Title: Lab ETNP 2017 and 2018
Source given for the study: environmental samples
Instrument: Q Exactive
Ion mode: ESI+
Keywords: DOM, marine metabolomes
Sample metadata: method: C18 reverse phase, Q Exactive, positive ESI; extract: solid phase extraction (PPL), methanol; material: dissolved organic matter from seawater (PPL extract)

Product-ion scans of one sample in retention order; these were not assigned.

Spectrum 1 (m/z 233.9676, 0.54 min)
Ion m/z | 233.9677 | 215.9566 | 156.1484 | 188.0704 | 136.0750
Rel. Int. | 1000 | 13 | 6 | 6 | 6

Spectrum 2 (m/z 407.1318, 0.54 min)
Ion m/z | 407.1366 | 389.1303 | 389.0855 | 371.1149 | 345.0967 | 390.1215 | 363.1084 | 345.1349 | 332.2798 | 361.0947 | 95.0487 | 126.1166 | 181.9700
Rel. Int. | 1000 | 145 | 95 | 39 | 37 | 36 | 36 | 35 | 30 | 28 | 28 | 26 | 24

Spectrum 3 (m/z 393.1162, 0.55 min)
Ion m/z | 393.1199 | 375.1100 | 347.1168 | 149.0233 | 150.0267 | 375.1553 | 305.1002 | 329.1057 | 331.1190 | 313.1117 | 283.1336 | 349.0897 | 357.1006 | 275.1044
Rel. Int. | 1000 | 172 | 65 | 59 | 36 | 33 | 32 | 32 | 30 | 29 | 27 | 27 | 26 | 25

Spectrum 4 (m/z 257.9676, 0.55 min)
Ion m/z | 234.9509 | 257.9672 | 216.9540 | 252.9622
Rel. Int. | 1000 | 143 | 114 | 84

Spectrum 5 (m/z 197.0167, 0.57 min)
Ion m/z | 174.0008 | 174.9848 | 155.9903 | 192.0111 | 90.9766 | 178.9559 | 156.9742 | 80.9478
Rel. Int. | 1000 | 657 | 83 | 67 | 50 | 35 | 31 | 22

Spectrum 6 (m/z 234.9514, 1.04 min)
Ion m/z | 234.9504 | 216.9538 | 189.0882 | 217.0977 | 207.1149 | 175.0747 | 147.0804 | 161.0959 | 111.0434 | 175.1107 | 189.1265 | 189.1025 | 119.0850 | 191.1171
Rel. Int. | 1000 | 183 | 27 | 21 | 17 | 15 | 13 | 13 | 11 | 10 | 10 | 10 | 9 | 9

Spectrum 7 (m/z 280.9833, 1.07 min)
Ion m/z | 234.9514 | 257.9675 | 252.9623 | 263.1381 | 216.9568 | 264.1242 | 235.0941
Rel. Int. | 1000 | 859 | 80 | 63 | 27 | 26 | 23

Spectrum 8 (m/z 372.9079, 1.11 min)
Ion m/z | 354.8973 | 372.9075 | 336.8864
Rel. Int. | 1000 | 186 | 77

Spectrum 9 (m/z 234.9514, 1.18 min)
Ion m/z | 234.9500 | 216.9539 | 98.0600 | 217.0957 | 189.1012 | 189.0889 | 189.1265 | 175.0742 | 207.1122 | 161.0963 | 218.0798 | 147.0794 | 191.1163 | 217.1217
Rel. Int. | 1000 | 190 | 47 | 40 | 35 | 18 | 18 | 16 | 16 | 15 | 15 | 14 | 13 | 12

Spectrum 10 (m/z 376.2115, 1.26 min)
Ion m/z | 376.2144 | 334.9108 | 316.9002 | 352.9214 | 206.1174 | 358.2058 | 332.2230 | 357.8924 | 339.8820 | 107.0854 | 153.0908 | 335.1127 | 358.1322 | 358.1689
Rel. Int. | 1000 | 243 | 129 | 129 | 116 | 61 | 49 | 42 | 39 | 30 | 21 | 21 | 19 | 18

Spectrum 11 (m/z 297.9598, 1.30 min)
Ion m/z | 274.9440 | 256.9334 | 279.9153 | 281.1028 | 263.1276 | 281.1360 | 280.1241 | 280.1516
Rel. Int. | 1000 | 389 | 55 | 37 | 35 | 34 | 29 | 26

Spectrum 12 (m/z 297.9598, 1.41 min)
Ion m/z | 274.9441 | 256.9335 | 279.9154 | 281.1375 | 263.1269 | 280.1563
Rel. Int. | 1000 | 348 | 91 | 25 | 23 | 22

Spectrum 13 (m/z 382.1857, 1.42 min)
Ion m/z | 365.1602 | 347.1492 | 382.1812 | 301.1438 | 329.1385 | 319.1546 | 365.1218 | 347.1123 | 283.1331 | 319.1175 | 255.1383 | 305.1376 | 287.1294 | 273.1485
Rel. Int. | 1000 | 985 | 626 | 539 | 467 | 392 | 327 | 272 | 267 | 201 | 180 | 173 | 170 | 158

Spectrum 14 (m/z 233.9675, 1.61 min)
Ion m/z | 233.9676 | 216.1019 | 188.1068 | 206.1164 | 188.1259 | 190.1225 | 174.0911 | 215.9579 | 105.0698 | 198.9296 | 216.0678 | 188.0698 | 173.0826 | 206.0809
Rel. Int. | 1000 | 195 | 38 | 19 | 18 | 18 | 13 | 13 | 11 | 10 | 10 | 10 | 9 | 9

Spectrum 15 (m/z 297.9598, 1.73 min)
Ion m/z | 274.9440 | 256.9334 | 281.1394 | 263.1275 | 279.9150 | 235.1332
Rel. Int. | 1000 | 328 | 44 | 41 | 39 | 37

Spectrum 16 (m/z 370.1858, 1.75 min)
Ion m/z | 335.1489 | 353.1598 | 370.1826 | 317.1384 | 289.1435 | 307.1542 | 353.1221 | 271.1332 | 335.1123 | 293.1390 | 275.1274 | 261.1478 | 229.1226 | 299.1281
Rel. Int. | 1000 | 685 | 528 | 476 | 458 | 383 | 340 | 277 | 264 | 167 | 167 | 165 | 152 | 152

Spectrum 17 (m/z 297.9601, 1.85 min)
Ion m/z | 274.9442 | 256.9335 | 186.1122 | 280.1909 | 281.1392 | 263.1275 | 126.0549 | 279.9176 | 168.1014 | 217.1222 | 235.1330 | 280.1234 | 280.1569 | 281.1064
Rel. Int. | 1000 | 371 | 71 | 53 | 47 | 42 | 39 | 33 | 32 | 29 | 26 | 24 | 22 | 21

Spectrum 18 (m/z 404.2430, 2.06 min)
Ion m/z | 404.2468 | 386.2336 | 301.1392 | 363.1422 | 387.1447 | 386.1635 | 372.2126 | 351.1443 | 140.1432 | 170.0813 | 124.0756 | 363.1039 | 305.1393 | 109.0648
Rel. Int. | 1000 | 512 | 85 | 45 | 23 | 19 | 17 | 17 | 16 | 16 | 13 | 13 | 12 | 11

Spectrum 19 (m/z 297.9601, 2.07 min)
Ion m/z | 274.9442 | 256.9336 | 164.1069 | 186.1124 | 281.1401 | 263.1273 | 239.1392 | 126.0549 | 280.1911 | 168.1017 | 235.1325 | 264.1226 | 279.9161 | 217.1224
Rel. Int. | 1000 | 383 | 161 | 133 | 73 | 68 | 59 | 50 | 49 | 47 | 42 | 42 | 31 | 28

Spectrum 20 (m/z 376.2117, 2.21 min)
Ion m/z | 376.2145 | 334.9109 | 352.9217 | 316.9004 | 358.2055 | 298.1803 | 316.1908 | 339.8821 | 340.1922 | 357.8896 | 359.1517 | 335.1494 | 358.1714 | 312.1979
Rel. Int. | 1000 | 364 | 209 | 188 | 143 | 70 | 56 | 43 | 42 | 35 | 26 | 24 | 24 | 19

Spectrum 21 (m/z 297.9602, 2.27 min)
Ion m/z | 274.9442 | 256.9337 | 281.1416 | 263.1277 | 217.1225 | 235.1331 | 279.9157 | 245.1179 | 280.1914 | 280.1581
Rel. Int. | 1000 | 365 | 71 | 57 | 36 | 35 | 30 | 22 | 21 | 20

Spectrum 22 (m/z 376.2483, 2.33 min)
Ion m/z | 376.2466 | 334.9110 | 352.9218 | 316.9006 | 234.1489 | 358.2068 | 358.1677 | 204.1746 | 339.8813 | 357.8911 | 359.1503 | 326.1742 | 335.1483 | 330.1723
Rel. Int. | 1000 | 291 | 158 | 154 | 117 | 80 | 41 | 39 | 39 | 32 | 30 | 26 | 25 | 13

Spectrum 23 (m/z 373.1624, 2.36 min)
Ion m/z | 373.1647 | 354.8970 | 355.1528 | 313.9433 | 336.8864 | 338.1680 | 296.9170 | 311.1628 | 338.1324 | 320.1564 | 309.1847 | 332.1551 | 327.1592 | 355.1987
Rel. Int. | 1000 | 422 | 246 | 37 | 35 | 25 | 25 | 18 | 16 | 16 | 14 | 13 | 13 | 12

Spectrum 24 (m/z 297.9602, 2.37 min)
Ion m/z | 274.9443 | 256.9336 | 186.1125 | 239.1492 | 280.1907 | 126.0532 | 168.1019 | 133.0841 | 89.0581 | 281.1386 | 235.1334 | 263.1276 | 252.1237 | 137.0959
Rel. Int. | 1000 | 393 | 280 | 232 | 213 | 129 | 121 | 101 | 97 | 83 | 59 | 57 | 51 | 44

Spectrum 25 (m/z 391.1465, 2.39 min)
Ion m/z | 149.0234 | 224.0667 | 242.0772 | 196.0717 | 154.0498 | 272.0877 | 181.0480 | 167.0340 | 254.0769 | 373.1672 | 195.0638 | 327.1597 | 126.0548 | 373.1198
Rel. Int. | 1000 | 978 | 874 | 360 | 227 | 222 | 140 | 101 | 95 | 82 | 68 | 52 | 47 | 45

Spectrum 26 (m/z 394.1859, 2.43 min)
Ion m/z | 359.1487 | 394.1898 | 377.1591 | 331.1542 | 313.1436 | 341.1385 | 295.1331 | 334.9115 | 359.1848 | 285.1485 | 190.1352 | 313.1802 | 317.1384 | 376.1785
Rel. Int. | 1000 | 729 | 361 | 272 | 268 | 196 | 125 | 116 | 86 | 84 | 84 | 81 | 75 | 75

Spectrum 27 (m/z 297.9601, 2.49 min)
Ion m/z | 274.9442 | 256.9336 | 263.1275 | 257.0986 | 281.1422 | 235.1325 | 217.1224 | 280.1577 | 279.9153 | 244.9357
Rel. Int. | 1000 | 382 | 57 | 49 | 47 | 35 | 27 | 23 | 22 | 20

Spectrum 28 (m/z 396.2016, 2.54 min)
Ion m/z | 361.1650 | 379.1755 | 315.1590 | 343.1541 | 396.1978 | 333.1697 | 379.1377 | 297.1484 | 319.1544 | 361.1275 | 301.1436 | 333.1326 | 325.1440 | 269.1538
Rel. Int. | 1000 | 828 | 568 | 559 | 503 | 396 | 375 | 290 | 262 | 243 | 200 | 193 | 181 | 176

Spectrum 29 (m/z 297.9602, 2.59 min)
Ion m/z | 274.9442 | 256.9336 | 87.0441 | 281.1416 | 175.0966 | 263.1269 | 235.1325 | 280.1591 | 171.1125 | 217.1222
Rel. Int. | 1000 | 347 | 147 | 45 | 35 | 32 | 31 | 28 | 28 | 24

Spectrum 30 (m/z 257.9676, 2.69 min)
Ion m/z | 234.9515 | 257.9675 | 252.9622
Rel. Int. | 1000 | 158 | 94

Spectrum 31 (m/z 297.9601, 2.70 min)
Ion m/z | 274.9443 | 256.9336 | 281.1418 | 230.1387 | 280.1567 | 263.1270
Rel. Int. | 1000 | 346 | 39 | 39 | 32 | 28

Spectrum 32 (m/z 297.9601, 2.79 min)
Ion m/z | 274.9443 | 256.9337 | 281.1418 | 263.1276 | 231.1022 | 254.1532 | 184.0970 | 280.1571 | 203.1073
Rel. Int. | 1000 | 380 | 60 | 57 | 28 | 27 | 22 | 21 | 21

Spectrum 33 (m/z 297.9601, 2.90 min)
Ion m/z | 274.9442 | 256.9336 | 281.1468 | 280.1911 | 263.1283
Rel. Int. | 1000 | 363 | 52 | 34 | 27

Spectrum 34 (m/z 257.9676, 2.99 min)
Ion m/z | 234.9514 | 257.9674 | 252.9619
Rel. Int. | 1000 | 150 | 84

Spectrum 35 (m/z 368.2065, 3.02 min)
Ion m/z | 333.1699 | 351.1803 | 315.1588 | 333.1331 | 287.1642 | 305.1746 | 351.1453 | 305.1384 | 269.1535 | 297.1483 | 245.1538 | 291.1594 | 213.1265 | 315.1231
Rel. Int. | 1000 | 798 | 475 | 452 | 427 | 422 | 397 | 239 | 219 | 170 | 163 | 152 | 150 | 144

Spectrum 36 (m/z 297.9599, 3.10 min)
Ion m/z | 274.9441 | 256.9335 | 281.1442 | 198.1126 | 263.1281 | 280.1573
Rel. Int. | 1000 | 350 | 39 | 34 | 29 | 22

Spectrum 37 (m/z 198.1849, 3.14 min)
Ion m/z | 174.9848 | 123.0803 | 156.9743 | 179.9900 | 181.1221
Rel. Int. | 1000 | 121 | 66 | 47 | 34

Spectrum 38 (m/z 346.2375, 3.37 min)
Ion m/z | 346.2380 | 305.1354 | 328.1589 | 311.1490 | 329.1528 | 328.1951 | 314.1750 | 305.1010 | 328.2288 | 293.1378 | 286.1454
Rel. Int. | 1000 | 49 | 27 | 9 | 8 | 8 | 8 | 8 | 7 | 6 | 6

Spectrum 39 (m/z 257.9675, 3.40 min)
Ion m/z | 234.9514 | 257.9675 | 252.9619
Rel. Int. | 1000 | 168 | 83

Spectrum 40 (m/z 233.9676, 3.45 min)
Ion m/z | 233.9677 | 187.8827 | 210.8987 | 216.1383 | 216.1013 | 188.1432 | 169.8715 | 146.1172 | 190.0864 | 175.0387 | 188.0703 | 206.1539 | 151.8616 | 217.1057
Rel. Int. | 1000 | 488 | 394 | 95 | 77 | 60 | 40 | 36 | 33 | 32 | 31 | 30 | 28 | 24

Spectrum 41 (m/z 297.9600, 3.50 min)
Ion m/z | 274.9442 | 256.9335 | 281.1500 | 263.1279
Rel. Int. | 1000 | 350 | 186 | 36

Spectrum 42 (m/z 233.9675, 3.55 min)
Ion m/z | 233.9676 | 187.8827 | 210.8987 | 216.1378 | 216.0999 | 188.1427 | 151.8616 | 169.8721 | 175.0867 | 188.1068 | 189.1028 | 174.0918 | 217.1077 | 164.0705
Rel. Int. | 1000 | 538 | 503 | 63 | 52 | 52 | 49 | 49 | 38 | 31 | 30 | 26 | 23 | 20

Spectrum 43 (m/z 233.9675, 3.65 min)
Ion m/z | 233.9676 | 187.8827 | 210.8987 | 216.0991 | 169.8719 | 151.8616 | 189.1023 | 216.1389 | 193.0828 | 188.1437 | 217.1077 | 175.0869 | 206.1541 | 161.0709
Rel. Int. | 1000 | 650 | 581 | 61 | 41 | 34 | 34 | 31 | 26 | 24 | 22 | 21 | 20 | 19

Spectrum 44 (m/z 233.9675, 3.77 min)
Ion m/z | 233.9676 | 187.8828 | 210.8988 | 151.8617 | 216.0992 | 216.1385 | 169.8725 | 217.1054 | 206.1530 | 192.0768 | 188.1075 | 192.1009 | 188.1439 | 174.0914
Rel. Int. | 1000 | 580 | 516 | 53 | 52 | 41 | 37 | 35 | 33 | 27 | 23 | 18 | 18 | 18

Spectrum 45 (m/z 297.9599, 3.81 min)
Ion m/z | 274.9441 | 281.1381 | 256.9334 | 263.1276 | 135.0803 | 119.0857 | 235.1327 | 219.1381 | 217.1224 | 245.1170 | 175.1117
Rel. Int. | 1000 | 759 | 387 | 172 | 87 | 39 | 35 | 33 | 32 | 28 | 25

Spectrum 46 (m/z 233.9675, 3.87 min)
Ion m/z | 233.9676 | 210.8988 | 187.8828 | 216.1010 | 188.1279 | 169.8719 | 151.8612 | 216.1391 | 189.1014 | 217.1065 | 207.1129 | 188.1073 | 206.1542 | 206.1176
Rel. Int. | 1000 | 681 | 667 | 88 | 80 | 58 | 56 | 44 | 40 | 40 | 38 | 30 | 28 | 24

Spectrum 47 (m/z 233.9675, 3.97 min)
Ion m/z | 233.9677 | 187.8827 | 210.8987 | 136.0619 | 151.8614 | 216.0994 | 169.8714 | 204.1019 | 216.1388 | 217.1060 | 126.0912 | 193.0834 | 176.1074 | 188.1075
Rel. Int. | 1000 | 868 | 788 | 116 | 66 | 65 | 57 | 41 | 40 | 39 | 36 | 36 | 32 | 31

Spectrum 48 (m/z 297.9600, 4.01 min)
Ion m/z | 274.9441 | 256.9334 | 281.1376 | 263.1273 | 235.1327 | 245.1170 | 297.9599
Rel. Int. | 1000 | 360 | 137 | 88 | 49 | 36 | 21

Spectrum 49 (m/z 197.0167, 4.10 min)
Ion m/z | 174.0009 | 174.9848 | 180.0476 | 155.9902 | 192.0113 | 156.9743 | 152.0528 | 197.0167 | 123.0804 | 112.0837
Rel. Int. | 1000 | 655 | 151 | 93 | 68 | 40 | 36 | 33 | 28 | 20

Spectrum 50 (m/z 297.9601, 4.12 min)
Ion m/z | 274.9442 | 256.9336 | 281.1377 | 263.1277 | 257.1360 | 217.1225 | 235.1327 | 161.0961 | 189.1274 | 117.0547 | 297.9604 | 203.1071 | 171.1166
Rel. Int. | 1000 | 364 | 141 | 71 | 66 | 56 | 45 | 44 | 42 | 25 | 25 | 24 | 24

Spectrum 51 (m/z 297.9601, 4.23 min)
Ion m/z | 274.9443 | 256.9337 | 281.1380 | 263.1274 | 207.0652 | 217.1227 | 297.9607 | 245.1174 | 179.0702
Rel. Int. | 1000 | 378 | 142 | 67 | 51 | 26 | 24 | 23 | 21

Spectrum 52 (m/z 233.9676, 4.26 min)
Ion m/z | 187.8828 | 233.9677 | 210.8988 | 216.1016 | 216.1370 | 169.8722 | 188.1068 | 151.8616 | 217.1066 | 174.0904 | 190.1216 | 215.9570 | 202.1230
Rel. Int. | 1000 | 995 | 928 | 269 | 105 | 67 | 65 | 65 | 41 | 29 | 25 | 24 | 22

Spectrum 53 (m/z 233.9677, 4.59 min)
Ion m/z | 187.8828 | 210.8988 | 233.9678 | 216.1380 | 216.1022 | 113.0597 | 169.8723 | 151.8618 | 146.1176 | 188.1068 | 97.0648 | 217.1066 | 174.0917 | 150.0916
Rel. Int. | 1000 | 917 | 779 | 175 | 93 | 75 | 73 | 71 | 37 | 33 | 33 | 31 | 27 | 26

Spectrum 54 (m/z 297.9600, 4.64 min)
Ion m/z | 274.9443 | 256.9337 | 266.1388 | 281.1376 | 262.1436 | 280.1548 | 263.1277 | 224.1284 | 297.9604 | 110.0964
Rel. Int. | 1000 | 351 | 230 | 76 | 63 | 46 | 42 | 41 | 24 | 24

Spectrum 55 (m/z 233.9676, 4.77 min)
Ion m/z | 187.8828 | 210.8988 | 233.9678 | 216.1019 | 151.8616 | 169.8721 | 216.1384 | 217.0853 | 199.0747 | 217.1053 | 201.0773 | 188.1059 | 176.1059 | 197.8777
Rel. Int. | 1000 | 952 | 756 | 74 | 74 | 71 | 71 | 62 | 31 | 28 | 27 | 27 | 22 | 21

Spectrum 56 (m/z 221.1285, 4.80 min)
Ion m/z | 174.9850 | 203.1179 | 198.0009 | 221.1291 | 156.9745 | 179.9903
Rel. Int. | 1000 | 917 | 569 | 145 | 68 | 59

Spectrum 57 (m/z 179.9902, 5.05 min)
Ion m/z | 123.0804 | 156.9868 | 174.9844 | 162.0921 | 138.0912 | 174.9975 | 162.1275 | 122.0962
Rel. Int. | 1000 | 125 | 46 | 34 | 28 | 22 | 22 | 21

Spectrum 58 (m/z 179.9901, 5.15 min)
Ion m/z | 123.0803 | 156.9868 | 174.9847 | 162.1275 | 122.0963 | 162.0917
Rel. Int. | 1000 | 102 | 36 | 25 | 24 | 21

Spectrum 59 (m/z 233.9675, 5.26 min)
Ion m/z | 187.8828 | 210.8988 | 233.9677 | 193.1310 | 169.8718 | 151.8619 | 186.1849 | 216.1024 | 216.1376 | 191.1172 | 176.1061 | 174.0904 | 197.8782 | 126.0910
Rel. Int. | 1000 | 980 | 718 | 293 | 85 | 83 | 77 | 65 | 57 | 29 | 26 | 22 | 22 | 21

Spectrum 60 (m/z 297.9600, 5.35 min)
Ion m/z | 274.9443 | 256.9337 | 281.1380 | 297.9601 | 279.9497 | 263.1278
Rel. Int. | 1000 | 353 | 43 | 30 | 29 | 25
